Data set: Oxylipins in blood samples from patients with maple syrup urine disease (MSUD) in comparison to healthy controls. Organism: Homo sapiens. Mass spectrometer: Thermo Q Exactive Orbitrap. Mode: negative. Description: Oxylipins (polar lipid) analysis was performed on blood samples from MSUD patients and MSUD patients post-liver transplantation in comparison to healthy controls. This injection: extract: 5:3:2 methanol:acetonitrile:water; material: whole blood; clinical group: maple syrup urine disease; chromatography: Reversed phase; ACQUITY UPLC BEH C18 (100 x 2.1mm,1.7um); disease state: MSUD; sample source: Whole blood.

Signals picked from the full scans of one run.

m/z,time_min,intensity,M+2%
370.895,0.62,1.2e6,-
332.928,0.62,1.0e6,-
492.813,0.62,1.0e6,-
392.877,0.62,9.3e5,-
136.963,0.62,8.5e5,-
158.924,0.62,8.4e5,-
579.027,0.62,7.7e5,-
508.786,0.62,7.0e5,-
603.004,0.62,6.8e5,-
302.534,0.62,6.3e5,-
611.145,0.62,6.8e7,9
302.908,0.62,2.2e7,7
426.022,0.62,1.9e7,-
376.945,0.62,1.3e7,6
505.988,0.62,1.2e7,2
305.069,0.62,9.8e6,-
565.048,0.62,9.1e6,4
606.075,0.62,7.9e6,6
154.061,0.62,6.4e6,-
649.101,0.62,6.1e6,18
633.127,0.62,3.4e6,-
109.039,0.62,3.0e6,-
687.057,0.62,2.4e6,24
742.069,0.62,1.9e6,-
671.083,0.62,1.8e6,24
211.001,0.62,1.7e6,-
709.039,0.62,1.5e6,28
652.171,0.62,1.1e6,-
543.945,0.62,1.0e6,-
402.995,0.62,9.9e5,-
241.011,0.62,9.8e5,-
588.075,0.62,9.6e5,-
442.017,0.62,9.1e5,-
306.067,0.62,7.4e5,-
693.066,0.62,7.3e5,-
148.963,0.62,7.2e5,-
527.971,0.62,7.2e5,-
164.947,0.62,6.1e5,-
291.083,0.63,3.8e8,2
329.039,0.63,2.9e7,7
343.995,0.63,2.1e7,-
313.065,0.63,1.3e7,-
352.997,0.63,8.6e6,58
366.995,0.63,7.6e6,-
351.021,0.63,7.5e6,6
273.073,0.63,3.9e6,-
356.992,0.63,3.5e6,-
275.017,0.63,3.4e6,-
388.977,0.63,3.3e6,-
338.067,0.63,2.8e6,-
404.951,0.63,2.5e6,-
348.001,0.63,2.2e6,-
313.053,0.63,1.8e6,-
354.061,0.63,1.7e6,-
184.985,0.63,1.6e6,-
517.111,0.63,1.6e6,-
335.047,0.63,1.6e6,-
247.093,0.63,1.5e6,-
373.003,0.63,1.4e6,-
472.938,0.63,1.2e6,-
429.058,0.63,1.2e6,-
725.013,0.63,1.0e6,-
145.037,0.63,1.0e6,-
351.009,0.63,9.5e5,-
463.978,0.63,9.4e5,-
362.051,0.63,7.9e5,-
488.913,0.63,7.5e5,-
180.921,0.63,7.3e5,-
347.040,0.63,9.7e7,2
229.012,0.63,1.0e7,-
346.056,0.63,7.6e6,-
259.022,0.63,7.4e6,8
168.990,0.63,7.2e6,-
384.996,0.63,4.4e6,-
369.022,0.63,2.3e6,-
261.038,0.63,1.7e6,-
164.956,0.63,1.5e6,-
468.957,0.63,1.2e6,-
452.983,0.63,1.2e6,-
171.005,0.63,1.1e6,-
131.081,0.63,6.8e5,-
464.974,0.63,6.1e5,-
180.930,0.64,1.6e6,-
118.929,0.65,5.1e6,-
102.955,0.65,2.0e6,-
154.927,0.65,1.4e6,-
402.972,0.65,1.2e6,-
458.929,0.65,7.8e5,-
440.928,0.65,7.5e5,-
442.955,0.65,7.0e5,-
424.954,0.65,6.5e5,-
104.034,0.65,6.1e5,-
108.901,0.65,2.8e7,-
110.898,0.65,2.2e7,-
170.901,0.65,2.1e6,-
120.926,0.65,1.6e6,-
104.952,0.65,8.6e5,-
203.020,0.65,7.1e5,-
218.994,0.65,6.7e5,-
138.920,0.66,9.7e5,-
